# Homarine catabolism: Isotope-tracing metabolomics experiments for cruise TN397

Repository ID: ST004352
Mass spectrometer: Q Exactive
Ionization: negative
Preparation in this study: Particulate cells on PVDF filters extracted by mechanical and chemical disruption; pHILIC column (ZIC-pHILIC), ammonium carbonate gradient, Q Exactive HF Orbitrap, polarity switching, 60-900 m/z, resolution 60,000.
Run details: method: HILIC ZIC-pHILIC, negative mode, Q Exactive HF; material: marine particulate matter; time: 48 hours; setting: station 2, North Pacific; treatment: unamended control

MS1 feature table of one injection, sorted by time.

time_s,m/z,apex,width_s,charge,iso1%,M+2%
292,178.0615,7.5e4,12,-,-,-
292,139.0616,6.8e4,9,-,-,-
292,125.0711,6.8e4,56,-,-,-
292,101.0346,5.3e4,14,-,-,-
292,109.9409,6.4e4,124,-,-,-
293,122.0237,5.2e4,8,-,-,-
293,123.8996,4.7e4,7,-,-,-
294,239.1400,8.2e4,32,-,-,-
294,117.0911,7.3e4,17,-,-,-
294,157.0114,7.1e4,21,-,-,-
294,99.0077,4.3e4,10,-,-,-
295,115.0026,4.7e4,25,-,-,-
295,117.0548,4.5e4,11,-,-,-
296,91.0389,4.9e4,8,-,-,-
297,61.0012,4.1e5,8,-,-,-
297,61.2216,5.1e4,7,-,-,-
298,221.1544,7.6e4,14,-,-,-
298,189.0890,5.9e4,9,-,-,-
298,251.1046,5.7e4,6,-,-,-
299,177.0776,2.8e5,13,-,-,-
299,102.0549,2.0e5,247,-,-,-
299,152.0458,1.1e5,12,-,-,-
299,293.1765,8.7e4,83,-,-,-
299,155.0356,8.3e4,7,-,-,-
299,146.0545,8.1e4,15,-,-,-
299,147.0556,5.4e4,8,-,-,-
299,212.1324,4.7e4,9,-,-,-
300,146.0715,3.3e5,16,-,-,-
300,89.0134,3.1e5,15,-,-,-
300,161.0826,2.3e5,14,-,-,-
300,174.0779,1.8e5,8,-,-,-
300,160.0509,1.7e5,14,-,-,-
300,133.0591,1.6e5,9,-,-,-
300,184.0623,1.4e5,17,-,-,-
300,225.0892,1.4e5,8,-,-,-
300,156.0559,1.3e5,36,-,-,-
300,158.0716,1.3e5,8,-,-,-
300,196.0625,1.2e5,9,-,-,-
300,210.0783,1.2e5,13,-,-,-
300,142.0402,1.2e5,15,-,-,-
300,174.0667,1.1e5,33,-,-,-
300,61.0270,1.1e5,17,-,-,-
300,188.0574,1.0e5,15,-,-,-
300,119.0353,1.0e5,43,-,-,-
300,228.0889,1.0e5,22,-,-,-
300,143.0354,8.7e4,13,-,-,-
300,176.0824,7.8e4,23,-,-,-
300,123.0190,7.8e4,54,-,-,-
300,131.0435,7.7e4,7,-,-,-
300,176.0935,6.8e4,9,-,-,-
300,191.0568,6.5e4,16,-,-,-
300,164.0652,6.4e4,6,-,-,-
300,255.1000,6.4e4,9,-,-,-
300,218.1045,6.1e4,8,-,-,-
300,159.0305,6.0e4,9,-,-,-
300,126.0664,5.7e4,9,-,-,-
300,108.0445,5.7e4,32,-,-,-
300,164.0571,5.4e4,12,-,-,-
300,103.0291,5.1e4,8,-,-,-
300,154.0614,5.1e4,8,-,-,-
300,187.0983,5.0e4,5,-,-,-
300,119.0479,4.7e4,14,-,-,-
300,224.0943,4.2e4,12,-,-,-
300,172.0509,3.9e4,5,-,-,-
301,88.0029,8.9e4,79,-,-,-
301,107.0491,4.7e4,8,-,-,-
301,175.0984,4.3e4,7,-,-,-
302,214.0808,1.3e5,25,-,-,-
302,61.0271,1.3e5,13,-,-,-
302,134.8938,5.5e4,19,-,-,-
302,116.0244,2.8e5,15,-,-,-
302,185.0827,1.4e5,8,-,-,-
302,164.0459,1.0e5,15,-,-,-
302,201.0889,9.4e4,14,-,-,-
302,191.0933,9.4e4,18,-,-,-
302,203.0934,8.3e4,35,-,-,-
302,99.0553,6.2e4,14,-,-,-
302,223.0735,6.1e4,6,-,-,-
302,229.0842,4.0e4,15,-,-,-
304,112.0142,7.8e4,34,-,-,-
304,101.0345,5.9e4,47,-,-,-
304,147.0443,4.8e4,15,-,-,-
307,187.0732,8.5e4,25,-,-,-
308,134.0588,8.8e4,17,-,-,-
308,227.1047,5.3e4,8,-,-,-
309,266.0897,1.1e5,9,-,-,-
310,135.9700,1.1e5,52,-,-,-
310,199.1701,8.4e4,5,-,-,-
310,116.0342,6.9e4,5,-,-,-
311,94.0035,8.2e4,14,-,-,-
311,61.0042,6.4e4,19,-,-,-
311,239.1128,3.9e4,14,-,-,-
311,235.1213,9.8e4,34,-,-,-
311,135.0434,7.7e4,22,-,-,-
311,248.7665,6.8e4,15,-,-,-
311,211.9117,5.4e4,7,-,-,-
312,157.0115,6.0e4,20,-,-,-
313,117.0193,9.6e4,18,-,-,-
313,93.0196,4.9e4,19,-,-,-
313,172.1213,4.7e4,12,-,-,-
314,115.0058,6.5e4,41,-,-,-
314,96.0192,6.2e4,6,-,-,-
315,61.0270,1.0e5,12,-,-,-
315,228.0697,7.8e4,8,-,-,-
315,139.9372,5.4e4,4,-,-,-
315,211.0735,5.3e4,6,-,-,-
315,91.0389,5.0e4,23,-,-,-
316,200.0575,5.3e4,6,-,-,-
316,116.9334,5.1e4,21,-,-,-
317,74.9895,5.6e4,4,-,-,-
318,128.0344,6.2e4,22,-,-,-
318,197.0424,5.8e4,19,-,-,-
319,61.0018,2.5e5,6,-,-,-
319,140.0456,1.4e5,4,-,-,-
319,117.0448,6.2e4,25,-,-,-
319,150.0301,5.6e4,23,-,-,-
319,176.0573,5.3e4,25,-,-,-
320,61.9982,1.3e5,124,-,-,-
320,83.0433,8.6e4,43,-,-,-
320,230.1047,5.8e4,7,-,-,-
320,201.0891,4.9e4,5,-,-,-
320,203.1034,4.9e4,7,-,-,-
321,61.0367,5.6e4,6,-,-,-
321,122.0543,4.4e4,9,-,-,-
322,159.0301,4.5e4,9,-,-,-
323,79.9562,1.1e5,17,-,-,-
323,227.1048,6.1e4,30,-,-,-
323,227.2017,5.6e4,15,-,-,-
323,103.0291,4.4e4,6,-,-,-
323,158.0352,4.1e4,8,-,-,-
324,96.0193,4.0e4,5,-,-,-
325,221.1547,5.8e4,31,-,-,-
325,222.9698,4.8e4,26,-,-,-
326,121.0590,7.4e4,55,-,-,-
326,126.0299,6.2e4,17,-,-,-
326,176.0935,6.0e4,18,-,-,-
326,268.9464,5.7e4,10,-,-,-
326,200.0575,5.3e4,15,-,-,-
326,229.0845,4.9e4,17,-,-,-
327,139.9372,5.1e4,12,-,-,-
327,99.0440,4.6e4,12,-,-,-
327,238.1278,4.5e4,10,-,-,-
328,164.0571,4.7e4,12,-,-,-
329,61.0430,6.8e4,9,-,-,-
329,77.9685,6.2e4,23,-,-,-
329,154.0614,5.4e4,7,-,-,-
329,193.0728,5.0e4,14,-,-,-
329,115.0026,4.5e4,15,-,-,-
329,239.1128,4.1e4,23,-,-,-
330,134.8937,6.3e4,10,-,-,-
331,139.0616,5.3e4,16,-,-,-
331,144.0558,3.9e5,4,-,-,-
331,162.0666,3.2e5,34,-,-,-
331,95.0603,1.1e5,39,-,-,-
331,93.0276,8.4e4,8,-,-,-
331,228.0890,6.9e4,6,-,-,-
331,108.0444,6.4e4,21,-,-,-
331,96.0444,5.5e4,10,-,-,-
331,170.0466,4.9e4,5,-,-,-
332,103.0390,4.6e4,7,-,-,-
333,171.1384,7.2e4,63,-,-,-
334,213.0892,1.2e5,26,-,-,-
334,199.0734,1.1e5,26,-,-,-
334,143.0354,8.8e4,16,-,-,-
334,176.0824,8.1e4,15,-,-,-
334,215.1045,6.6e4,13,-,-,-
334,147.0556,5.5e4,6,-,-,-
334,110.0713,5.0e4,42,-,-,-
334,110.0368,5.0e4,7,-,-,-
334,168.0771,4.8e4,6,-,-,-
335,96.0556,3.7e5,10,-,-,-
335,135.0302,1.3e5,7,-,-,-
335,196.0625,8.2e4,31,-,-,-
335,207.0659,8.2e4,25,-,-,-
335,203.0934,7.8e4,37,-,-,-
335,68.0242,7.5e4,5,-,-,-
335,148.0702,4.0e4,5,-,-,-
336,125.0711,9.2e4,8,-,-,-
336,117.0196,8.9e4,14,-,-,-
336,214.0786,8.3e4,9,-,-,-
336,146.0544,7.2e4,13,-,-,-
336,244.1304,5.4e4,12,-,-,-
336,205.0727,5.1e4,12,-,-,-
336,116.0343,5.1e4,10,-,-,-
336,237.0891,4.9e4,5,-,-,-
337,107.0491,6.1e4,17,-,-,-
337,122.0543,3.9e4,7,-,-,-
338,115.0754,2.3e5,63,-,-,-
339,189.0889,5.4e4,19,-,-,-
341,114.9352,1.1e5,19,-,-,-
341,82.9598,7.1e4,37,-,-,-
341,251.1044,6.1e4,32,-,-,-
341,139.9372,5.1e4,7,-,-,-
341,132.0387,4.5e4,6,-,-,-
341,134.8936,3.9e4,9,-,-,-
342,193.0727,4.8e4,15,-,-,-
342,97.0032,5.4e4,10,-,-,-
342,123.0302,4.9e4,8,-,-,-
343,61.1153,2.6e5,36,-,-,-
343,151.0505,5.9e4,35,-,-,-
344,61.0269,1.1e5,26,-,-,-
344,78.9657,4.0e4,14,-,-,-
345,119.0434,5.4e4,23,-,-,-
346,61.0363,9.0e4,8,-,-,-
346,191.0569,6.6e4,23,-,-,-
346,68.0242,6.4e4,13,-,-,-
346,61.0430,6.3e4,8,-,-,-
346,117.0911,6.1e4,62,-,-,-
346,77.9685,5.8e4,45,-,-,-
346,132.0194,5.5e4,24,-,-,-
346,119.0478,4.4e4,15,-,-,-
347,108.0323,6.2e4,25,-,-,-
347,116.9334,5.4e4,8,-,-,-
347,154.0614,4.7e4,11,-,-,-
347,176.0936,4.5e4,15,-,-,-
348,179.0569,6.6e4,25,-,-,-
348,149.0541,4.3e4,10,-,-,-
349,76.0028,1.8e5,11,-,-,-
349,184.0623,1.4e5,8,-,-,-
349,94.0035,9.8e4,9,-,-,-
349,201.0889,9.6e4,26,-,-,-
349,134.0544,7.1e4,13,-,-,-
349,99.0553,5.3e4,21,-,-,-
349,115.0058,4.3e4,15,-,-,-
350,336.3278,6.6e4,69,-,-,-
350,215.1046,5.5e4,8,-,-,-
351,311.1692,5.8e4,17,-,-,-
351,110.0369,4.2e4,5,-,-,-
352,243.0999,6.3e4,26,-,-,-
353,134.0463,1.4e5,24,-,-,-
353,139.9372,4.7e4,11,-,-,-
353,97.0509,4.5e4,8,-,-,-
355,117.0197,8.3e4,10,-,-,-
356,90.0266,1.8e5,28,-,-,-
356,131.0435,5.7e4,20,-,-,-
357,169.0513,8.0e4,18,-,-,-
357,199.1701,5.6e4,27,-,-,-
357,103.0290,4.3e4,5,-,-,-
358,110.0430,1.6e5,22,-,-,-
358,101.0233,1.2e5,96,-,-,-
358,151.0617,1.2e5,13,-,-,-
358,117.0448,7.9e4,45,-,-,-
358,155.0355,7.1e4,5,-,-,-
358,230.1047,6.7e4,26,-,-,-
358,78.9848,5.3e4,22,-,-,-
358,178.0616,4.9e4,40,-,-,-
358,116.9335,4.1e4,14,-,-,-
359,76.9868,3.4e5,13,-,-,-
359,138.0664,3.3e5,72,-,-,-
359,137.9397,3.3e5,247,-,-,-
359,69.0082,3.1e5,38,-,-,-
359,104.0243,1.6e5,14,-,-,-
359,94.0400,1.2e5,14,-,-,-
359,117.0196,1.0e5,6,-,-,-
359,137.0459,7.9e4,40,-,-,-
359,140.9854,6.9e4,29,-,-,-
359,154.0614,6.5e4,8,-,-,-
359,141.0297,6.4e4,26,-,-,-
359,139.0616,6.1e4,12,-,-,-
359,99.0553,5.7e4,6,-,-,-
359,101.0345,5.0e4,6,-,-,-
359,248.7668,4.3e4,5,-,-,-
360,186.0780,3.9e5,24,-,-,-
360,149.0460,2.9e5,11,-,-,-
360,173.0826,2.5e5,38,-,-,-
360,152.0379,2.1e5,15,-,-,-
360,109.0509,1.2e5,38,-,-,-
360,146.0463,9.2e4,9,-,-,-
360,200.0573,8.1e4,9,-,-,-
360,114.9352,7.7e4,13,-,-,-
360,93.9719,7.3e4,12,-,-,-
360,228.0888,7.1e4,35,-,-,-
360,137.0541,5.5e4,23,-,-,-
360,160.0703,4.8e4,6,-,-,-
360,218.1045,4.7e4,6,-,-,-
360,114.0550,4.6e4,19,-,-,-
361,173.0462,1.1e5,27,-,-,-
361,96.0444,8.9e4,9,-,-,-
361,211.0735,6.8e4,40,-,-,-
361,134.0588,6.6e4,12,-,-,-
361,119.0353,5.9e4,11,-,-,-
361,115.0139,5.5e4,15,-,-,-
362,61.1153,2.7e5,18,-,-,-
362,213.0892,1.1e5,18,-,-,-
362,93.0195,6.9e4,15,-,-,-
362,117.0546,4.5e4,6,-,-,-
362,119.0434,4.1e4,5,-,-,-
363,214.0798,1.2e5,28,-,-,-
363,112.0506,6.8e4,30,-,-,-
363,93.0276,6.3e4,44,-,-,-
363,238.1276,6.2e4,48,-,-,-
363,214.0388,6.2e4,16,-,-,-
363,157.0115,5.5e4,5,-,-,-
363,227.1046,5.1e4,12,-,-,-
363,68.0242,8.6e4,12,-,-,-
364,132.0193,5.4e4,10,-,-,-
364,237.0893,4.6e4,14,-,-,-
365,146.0544,7.3e4,51,-,-,-
365,230.1147,4.1e4,11,-,-,-
367,90.9702,4.5e4,9,-,-,-
369,228.0697,6.1e4,23,-,-,-
370,82.9598,7.8e4,39,-,-,-
370,126.0300,4.4e4,10,-,-,-
371,152.0015,2.3e5,46,-,-,-
371,221.1546,6.7e4,52,-,-,-
371,169.0514,5.9e4,13,-,-,-
371,61.0431,5.6e4,11,-,-,-
371,157.0115,5.6e4,12,-,-,-
371,179.0569,5.3e4,7,-,-,-
371,78.9657,5.0e4,35,-,-,-
371,96.0444,4.9e4,10,-,-,-
372,96.0193,6.6e4,35,-,-,-
372,115.0027,6.0e4,23,-,-,-
372,154.0172,5.2e4,16,-,-,-
373,129.0297,4.2e4,6,-,-,-
373,237.1243,3.7e5,281,-,-,-
373,99.0553,5.3e4,7,-,-,-
373,139.0616,5.1e4,10,-,-,-
374,114.9352,7.0e4,30,-,-,-
374,115.0058,5.9e4,17,-,-,-
374,172.0703,4.3e4,9,-,-,-
375,61.0019,2.1e5,3,-,-,-
375,205.1595,1.5e5,18,-,-,-
375,211.9118,4.7e4,9,-,-,-
376,169.0976,2.0e5,142,-,-,-
376,61.0270,1.1e5,51,-,-,-
377,172.0068,3.0e5,16,-,-,-
377,196.0625,7.7e4,30,-,-,-
377,117.0911,5.9e4,14,-,-,-
377,94.0368,5.6e4,8,-,-,-
377,137.0430,4.7e4,10,-,-,-
377,222.9696,3.9e4,16,-,-,-
378,121.0591,7.7e4,28,-,-,-
378,131.0435,6.0e4,12,-,-,-
378,226.9040,4.3e4,13,-,-,-
379,61.0359,1.3e5,12,-,-,-
379,107.0491,6.1e4,6,-,-,-
380,61.0368,8.4e4,8,-,-,-
380,83.0433,5.2e4,11,-,-,-
382,214.0810,9.2e4,26,-,-,-
382,68.0243,8.1e4,18,-,-,-
384,108.0192,4.1e5,7,-,-,-
384,96.0556,4.1e5,60,-,-,-
384,98.0236,3.8e5,4,-,-,-
384,149.0461,3.7e5,4,-,-,-
384,113.0346,2.7e5,7,-,-,-
384,84.0192,2.7e5,15,-,-,-
384,146.0715,2.7e5,64,-,-,-
384,125.0346,2.6e5,6,-,-,-
384,140.0456,2.2e5,5,-,-,-
384,148.0620,2.1e5,4,-,-,-
384,112.0505,2.0e5,5,-,-,-
384,94.0036,2.0e5,5,-,-,-
384,123.0666,2.0e5,21,-,-,-
384,108.0386,1.9e5,5,-,-,-
384,137.0347,1.9e5,6,-,-,-
384,152.0458,1.8e5,4,-,-,-
384,160.0621,1.8e5,9,-,-,-
384,158.0464,1.8e5,19,-,-,-
384,96.0080,1.7e5,5,-,-,-
384,190.0729,1.7e5,13,-,-,-
384,110.0430,1.6e5,18,-,-,-
384,127.0503,1.6e5,13,-,-,-
384,202.0731,1.6e5,6,-,-,-
384,164.0459,1.5e5,5,-,-,-
384,179.0569,1.4e5,7,-,-,-
384,216.0890,1.4e5,10,-,-,-
384,138.0300,1.4e5,6,-,-,-
384,213.0888,1.4e5,19,-,-,-
384,120.0193,1.4e5,15,-,-,-
384,137.0459,1.3e5,10,-,-,-
384,150.0301,1.3e5,6,-,-,-
384,139.0504,1.2e5,7,-,-,-
384,117.0195,1.2e5,5,-,-,-
384,72.9919,1.2e5,7,-,-,-
384,123.0190,1.2e5,16,-,-,-
384,147.0303,1.1e5,5,-,-,-
384,85.0396,1.1e5,11,-,-,-
384,155.0356,1.1e5,13,-,-,-
384,87.0188,1.0e5,11,-,-,-
384,126.0663,1.0e5,9,-,-,-
384,169.0513,9.8e4,17,-,-,-
384,146.0463,9.7e4,9,-,-,-
384,193.0727,9.7e4,7,-,-,-
384,112.0393,9.7e4,24,-,-,-
384,237.0891,7.5e4,11,-,-,-
384,112.0142,7.4e4,46,-,-,-
384,200.0574,7.3e4,14,-,-,-
384,108.0445,7.3e4,22,-,-,-
384,101.0345,7.2e4,47,-,-,-
384,158.0352,7.2e4,6,-,-,-
384,152.0822,6.2e4,6,-,-,-
384,176.0935,5.9e4,20,-,-,-
384,147.0555,5.8e4,19,-,-,-
384,129.0296,5.7e4,15,-,-,-
384,110.0713,5.4e4,16,-,-,-
384,137.0711,5.2e4,5,-,-,-
384,116.0343,5.0e4,12,-,-,-
384,165.0407,4.8e4,9,-,-,-
384,132.0194,4.1e4,6,-,-,-
